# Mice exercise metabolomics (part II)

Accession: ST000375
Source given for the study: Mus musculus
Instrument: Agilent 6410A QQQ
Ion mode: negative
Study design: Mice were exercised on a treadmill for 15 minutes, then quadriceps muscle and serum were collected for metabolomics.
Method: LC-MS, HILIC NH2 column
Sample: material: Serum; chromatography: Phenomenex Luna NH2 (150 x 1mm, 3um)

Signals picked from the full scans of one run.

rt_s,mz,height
201,417.073,8.5e2
201,248.047,8.3e2
201,303.202,8.2e2
202,251.134,8.6e2
202,241.216,8.3e2
202,178.063,8.3e2
203,555.239,3.0e3
203,365.342,1.6e3
203,222.098,1.4e3
203,184.018,1.2e3
203,344.979,8.3e2
204,390.267,3.7e3
204,369.126,3.1e3
204,339.327,3.1e3
204,367.105,2.9e3
204,249.034,2.4e3
204,225.084,8.8e2
205,258.075,2.7e3
205,527.395,1.5e3
205,272.055,1.3e3
205,271.086,1.0e3
205,353.194,8.0e2
206,563.370,1.5e3
206,388.253,1.3e3
206,397.334,1.1e3
207,197.808,1.9e3
207,199.805,1.0e3
207,260.074,9.0e2
207,337.196,8.9e2
207,263.126,8.8e2
207,513.375,8.5e2
208,218.035,1.9e3
208,130.993,1.5e3
208,151.062,1.0e3
209,242.078,1.6e3
209,151.059,9.8e2
209,209.067,7.8e2
210,535.341,2.2e3
210,309.164,9.9e2
210,369.303,8.1e2
